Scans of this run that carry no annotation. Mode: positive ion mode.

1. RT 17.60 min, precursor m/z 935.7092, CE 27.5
91.9482: 90% | 91.9540: 100% | 448.5392: 48% | 599.5147: 65% | 643.8739: 49% | 745.4056: 52% | 911.8638: 57% | 935.7113: 84%

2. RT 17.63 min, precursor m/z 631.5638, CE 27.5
58.8995: 4% | 91.9532: 17% | 204.1748: 5% | 238.2685: 5% | 597.3514: 5% | 631.5654: 100%

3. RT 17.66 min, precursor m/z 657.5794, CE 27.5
52.0193: 26% | 91.9522: 100% | 209.0836: 30% | 313.1483: 37% | 614.2897: 38%

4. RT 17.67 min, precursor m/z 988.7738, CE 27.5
91.9519: 40% | 137.0455: 7% | 189.9736: 7% | 282.2797: 100% | 308.2961: 44% | 393.1476: 8% | 516.4694: 8% | 549.7197: 8% | 712.0820: 8% | 980.2423: 9%

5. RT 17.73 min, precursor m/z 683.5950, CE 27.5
57.0323: 5% | 67.9259: 5% | 75.9544: 6% | 91.9499: 24% | 189.0284: 6% | 225.2180: 6% | 683.5981: 100%

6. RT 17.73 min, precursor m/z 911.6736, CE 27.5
91.9317: 6% | 91.9495: 21% | 91.9548: 8% | 104.9931: 8% | 159.0780: 9% | 289.1786: 100% | 579.5070: 9% | 596.1796: 11% | 607.4304: 25% | 628.8579: 8% | 631.4314: 11% | 645.4918: 13% | 911.6726: 67%

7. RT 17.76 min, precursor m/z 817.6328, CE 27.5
81.0702: 12% | 85.9623: 8% | 91.9535: 28% | 92.0589: 8% | 120.8730: 8% | 184.0734: 100% | 185.0766: 18% | 225.9833: 10% | 491.4116: 17% | 513.3922: 14% | 537.3917: 25% | 622.1042: 10% | 817.6314: 60%

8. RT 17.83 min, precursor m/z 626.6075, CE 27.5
60.5893: 67% | 63.1402: 72% | 82.1630: 90% | 91.9527: 100% | 138.3604: 91% | 159.5416: 89% | 394.1050: 95% | 395.8044: 100%

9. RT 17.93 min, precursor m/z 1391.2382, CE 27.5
218.9618: 6% | 261.0338: 5% | 325.7830: 5% | 343.8910: 5% | 425.2888: 6% | 541.4219: 10% | 658.4318: 6% | 672.6288: 100% | 673.6329: 77% | 690.0303: 8% | 741.6028: 55% | 742.6039: 51% | 972.5693: 7% | 1092.3502: 8%

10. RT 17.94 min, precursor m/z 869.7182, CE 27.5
81.0701: 33% | 91.9480: 54% | 91.9534: 100% | 95.0858: 33% | 184.0735: 33% | 255.1415: 31% | 277.2173: 61% | 377.0544: 33% | 744.2943: 34%

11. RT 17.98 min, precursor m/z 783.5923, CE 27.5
61.9667: 10% | 91.9520: 39% | 184.0742: 100% | 615.8799: 12% | 719.5713: 14%

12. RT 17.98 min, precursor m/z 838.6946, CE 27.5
65.9764: 30% | 67.0547: 47% | 71.0858: 80% | 81.0707: 36% | 84.1095: 32% | 85.1018: 93% | 91.9480: 69% | 91.9532: 100% | 95.0862: 82% | 184.0741: 91% | 225.0518: 39% | 226.9534: 78%

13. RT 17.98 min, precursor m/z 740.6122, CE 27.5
91.9492: 78% | 91.9546: 79% | 165.7943: 45% | 464.1149: 41% | 464.4098: 40% | 579.6133: 41% | 633.9266: 40% | 672.6243: 98% | 740.6214: 100%

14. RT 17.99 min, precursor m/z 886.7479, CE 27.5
91.9477: 58% | 91.9539: 100% | 184.0745: 48% | 277.2143: 30% | 516.7383: 30%

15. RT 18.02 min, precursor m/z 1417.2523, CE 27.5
365.7130: 7% | 395.8463: 5% | 601.5232: 7% | 623.5037: 6% | 672.6298: 100% | 767.6180: 69% | 1009.8538: 5%

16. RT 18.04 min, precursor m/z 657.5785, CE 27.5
54.9916: 1% | 56.0317: 2% | 73.0642: 5% | 91.9485: 8% | 91.9549: 5% | 112.9693: 2% | 204.8104: 2% | 455.9135: 2% | 458.2336: 2% | 584.1396: 2% | 657.5806: 100%

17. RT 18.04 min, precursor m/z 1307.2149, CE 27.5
91.9536: 20% | 121.1263: 6% | 345.9872: 7% | 657.5805: 24% | 672.6292: 100% | 1162.4515: 7%

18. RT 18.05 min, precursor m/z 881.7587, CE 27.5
69.0701: 4% | 81.0700: 3% | 86.0968: 3% | 91.9484: 5% | 91.9544: 5% | 95.0860: 3% | 99.0802: 2% | 109.1017: 3% | 121.1020: 4% | 123.1172: 3% | 184.0739: 100% | 185.0782: 12% | 191.8132: 2% | 339.2915: 3% | 599.5044: 5% | 604.0687: 3% | 745.4338: 3%

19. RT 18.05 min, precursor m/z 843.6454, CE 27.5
64.0026: 2% | 86.0968: 5% | 87.0397: 3% | 91.9512: 7% | 148.8230: 3% | 158.8127: 3% | 167.0919: 3% | 184.0739: 100% | 771.7546: 3% | 843.6432: 9%

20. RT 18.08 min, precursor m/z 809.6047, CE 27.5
91.9509: 81% | 126.9670: 34% | 184.0742: 100% | 208.7862: 43% | 548.6397: 40% | 693.4079: 39% | 737.0707: 39% | 780.2888: 44%

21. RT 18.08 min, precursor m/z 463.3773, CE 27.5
57.0705: 100% | 66.0096: 28% | 91.9536: 92% | 95.0864: 33% | 109.1020: 31% | 127.1126: 64% | 158.0874: 28% | 249.2841: 26% | 463.3737: 39%

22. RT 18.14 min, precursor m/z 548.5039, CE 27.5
58.9780: 57% | 67.5648: 51% | 91.9529: 100% | 109.1540: 50% | 114.3725: 56% | 141.5063: 61% | 455.5880: 77% | 516.0676: 59%

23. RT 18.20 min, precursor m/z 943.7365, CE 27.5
68.9294: 12% | 91.9487: 18% | 91.9540: 20% | 391.9236: 19% | 425.0990: 15% | 448.3758: 14% | 573.3820: 17% | 587.8682: 17% | 604.9783: 15% | 860.1343: 15% | 943.7426: 100%

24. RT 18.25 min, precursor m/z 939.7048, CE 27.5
91.9508: 28% | 317.2096: 100% | 494.9470: 7% | 610.8136: 6% | 635.4643: 19% | 645.4865: 10% | 733.7245: 7% | 939.7055: 47%

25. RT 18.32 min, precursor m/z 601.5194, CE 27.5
67.0544: 53% | 69.0703: 36% | 81.0701: 54% | 91.9503: 100% | 95.0860: 72% | 109.1015: 64% | 601.5248: 62%

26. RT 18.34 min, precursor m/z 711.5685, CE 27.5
59.9523: 13% | 91.9528: 65% | 122.9244: 14% | 325.2150: 32% | 343.2256: 100% | 378.4462: 15% | 445.7675: 15% | 711.5704: 92%

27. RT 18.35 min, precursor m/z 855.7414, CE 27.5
60.0560: 100% | 70.9188: 26% | 71.0860: 32% | 81.0700: 56% | 83.0857: 56% | 91.9480: 51% | 91.9532: 96% | 95.0861: 72% | 109.1024: 31% | 135.1168: 27% | 149.1331: 34% | 163.1491: 52% | 184.0734: 45% | 247.0640: 30% | 261.2217: 90% | 577.5191: 80% | 599.5051: 80% | 644.9590: 32% | 847.7983: 36% | 855.7341: 40%

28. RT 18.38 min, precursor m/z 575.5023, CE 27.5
71.0861: 26% | 81.0702: 29% | 89.9338: 26% | 91.9531: 77% | 95.0860: 44% | 95.9822: 28% | 179.0312: 30% | 197.0816: 100% | 497.8378: 30%

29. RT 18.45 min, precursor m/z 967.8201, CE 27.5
86.0968: 5% | 91.9487: 5% | 91.9550: 4% | 184.0740: 100% | 264.2691: 2%

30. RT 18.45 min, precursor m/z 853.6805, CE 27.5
64.0890: 21% | 82.0431: 18% | 91.9505: 100% | 148.8966: 21% | 179.0868: 24% | 209.8800: 21% | 248.8736: 24% | 251.9077: 23% | 273.0430: 22% | 326.3516: 22% | 665.1326: 25%

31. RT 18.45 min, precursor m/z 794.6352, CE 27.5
91.9541: 64% | 184.0738: 28% | 197.0815: 35% | 288.7778: 30% | 794.6348: 100%

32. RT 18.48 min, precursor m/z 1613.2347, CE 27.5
142.9396: 11% | 214.9013: 15% | 272.9890: 19% | 817.6138: 100% | 818.6163: 75%

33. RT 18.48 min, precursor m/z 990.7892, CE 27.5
91.9494: 7% | 117.0707: 2% | 137.0230: 3% | 151.8117: 3% | 282.2335: 3% | 282.2802: 100% | 310.3103: 22% | 317.7950: 4% | 807.7393: 6% | 958.9915: 4%

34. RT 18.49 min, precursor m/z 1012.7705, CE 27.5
91.9493: 81% | 120.9670: 91% | 134.1774: 29% | 264.9708: 28% | 282.2798: 37% | 402.2407: 100% | 633.5237: 45%

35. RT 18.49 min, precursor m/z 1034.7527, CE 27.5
91.9506: 28% | 277.8159: 7% | 476.4111: 8% | 583.0042: 8% | 753.4804: 13% | 1034.7578: 100%

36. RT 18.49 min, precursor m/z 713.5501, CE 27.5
91.9498: 42% | 94.9717: 11% | 169.0786: 14% | 197.0815: 100% | 243.2611: 13% | 276.0061: 13% | 344.9761: 16% | 471.9330: 14%

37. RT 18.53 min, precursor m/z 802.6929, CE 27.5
81.0701: 37% | 85.1015: 28% | 91.9509: 56% | 95.0861: 54% | 99.8502: 32% | 109.1018: 33% | 123.1176: 35% | 184.0739: 87% | 264.7972: 27% | 267.0612: 30% | 339.9727: 29% | 404.8809: 35% | 457.0477: 28% | 505.4269: 100%

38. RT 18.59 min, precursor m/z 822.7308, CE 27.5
87.8691: 11% | 91.9513: 13% | 244.0345: 12% | 293.7194: 12% | 295.1967: 14% | 322.2704: 11% | 542.4906: 13% | 822.7319: 100%

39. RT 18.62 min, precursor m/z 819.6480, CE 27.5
77.9269: 8% | 77.9653: 9% | 81.0702: 14% | 91.9488: 36% | 91.9550: 18% | 123.8866: 10% | 145.9928: 11% | 172.1614: 11% | 184.0751: 16% | 439.7956: 12% | 537.4004: 14% | 712.1570: 13% | 819.6457: 100%

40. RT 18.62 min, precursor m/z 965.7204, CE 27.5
91.9475: 44% | 91.9535: 87% | 105.0296: 22% | 154.1111: 22% | 213.9435: 25% | 317.2107: 91% | 343.2252: 46% | 414.0829: 23% | 635.4685: 37% | 727.5618: 24% | 965.7250: 100%

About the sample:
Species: Mus musculus
Instrument: Thermo Q Exactive Orbitrap
Study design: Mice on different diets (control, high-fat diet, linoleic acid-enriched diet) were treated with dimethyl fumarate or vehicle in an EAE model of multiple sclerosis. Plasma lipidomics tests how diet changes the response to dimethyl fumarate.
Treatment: vehicle
Medium: high-fat diet
Material: blood plasma
This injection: sample source: Plasma; chromatography: Reversed phase; Thermo Acclaim C30 (150 x 2.1mm,3um)
Study: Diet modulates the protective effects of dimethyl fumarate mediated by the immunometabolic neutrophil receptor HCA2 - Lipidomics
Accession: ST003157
